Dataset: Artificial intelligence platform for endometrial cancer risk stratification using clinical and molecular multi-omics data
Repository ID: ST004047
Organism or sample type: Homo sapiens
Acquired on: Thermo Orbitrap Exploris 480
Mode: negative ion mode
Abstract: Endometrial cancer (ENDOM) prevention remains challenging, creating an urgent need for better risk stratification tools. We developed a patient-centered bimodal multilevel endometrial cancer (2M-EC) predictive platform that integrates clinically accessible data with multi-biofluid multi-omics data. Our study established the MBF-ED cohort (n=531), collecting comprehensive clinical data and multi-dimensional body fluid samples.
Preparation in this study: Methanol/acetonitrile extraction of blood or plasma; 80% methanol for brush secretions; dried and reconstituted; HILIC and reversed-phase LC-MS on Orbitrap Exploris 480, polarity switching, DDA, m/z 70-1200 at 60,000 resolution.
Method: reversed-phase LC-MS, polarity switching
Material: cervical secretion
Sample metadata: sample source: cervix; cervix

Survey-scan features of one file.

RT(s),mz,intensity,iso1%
495,466.294,9.9e5,-
495,540.331,9.7e5,-
495,481.353,7.6e5,-
495,582.281,6.5e5,-
495,337.237,5.6e5,-
495,554.325,3.2e5,-
495,240.871,3.1e5,-
495,203.941,3.0e5,-
495,72.009,2.7e5,-
495,303.233,1.7e6,26
495,96.960,1.6e6,-
495,189.128,1.2e6,-
495,610.276,8.5e5,-
495,585.255,7.9e5,-
495,341.210,4.8e5,-
495,87.045,3.2e5,-
495,158.979,2.6e5,-
495,160.979,2.6e5,-
495,361.238,2.6e5,-
495,596.261,2.6e5,-
496,449.254,2.1e6,31
496,468.970,7.0e5,-
496,164.889,2.9e5,-
496,255.124,2.8e5,-
496,165.019,2.8e5,-
497,714.508,1.0e6,-
497,307.122,9.4e5,-
497,174.861,9.1e5,-
497,211.850,5.4e5,-
497,486.876,4.3e5,-
497,674.182,3.6e5,-
497,841.624,2.7e5,-
497,305.175,2.7e5,-
497,390.041,2.6e5,-
497,269.212,2.4e6,-
497,243.196,1.2e6,-
497,313.142,9.4e5,-
497,234.102,8.6e5,-
497,235.170,7.2e5,-
497,295.137,6.6e5,-
497,191.056,6.1e5,-
497,384.312,3.7e5,-
497,341.179,3.6e5,-
497,349.238,2.9e5,-
497,223.985,2.9e5,-
497,408.311,2.8e5,-
497,201.859,2.7e5,-
497,283.255,2.6e5,-
498,321.243,2.7e6,26
498,249.149,2.0e6,16
498,465.370,1.1e6,31
498,843.548,7.9e5,-
498,558.281,6.3e5,-
498,561.255,6.3e5,-
498,586.276,5.1e5,-
498,186.113,5.0e5,-
498,315.139,4.7e5,-
498,501.346,4.6e5,-
498,741.526,4.2e5,-
498,201.906,3.8e5,-
498,405.265,2.9e5,-
498,115.051,2.8e5,-
499,526.294,1.5e6,-
499,98.939,1.2e6,-
499,528.365,9.7e5,30
499,263.165,5.5e5,-
499,589.250,5.2e5,-
499,284.141,4.8e5,-
499,554.288,1.8e6,39
499,283.228,4.5e5,-
499,325.238,3.5e5,-
499,486.453,2.6e5,-
500,313.238,2.7e6,25
500,500.468,1.9e6,38
500,740.523,7.2e5,-
500,299.223,4.2e5,-
501,283.137,2.4e6,-
501,255.196,3.9e5,-
501,345.243,7.6e5,-
502,401.899,5.6e5,-
502,378.156,4.7e5,-
503,604.362,1.6e6,35
503,530.325,1.4e6,25
503,363.253,3.8e5,-
503,487.288,3.5e5,-
503,607.337,3.1e5,-
503,380.257,1.5e6,-
503,265.157,7.2e5,-
503,319.264,4.0e5,-
503,291.163,3.2e5,-
503,628.361,2.9e5,-
505,557.321,2.1e6,25
505,540.331,1.3e6,-
505,636.349,4.3e5,35
505,237.186,4.6e5,-
506,101.934,2.6e6,-
506,269.212,2.3e6,17
506,74.025,1.3e6,-
506,219.175,6.2e5,-
506,323.259,4.0e5,-
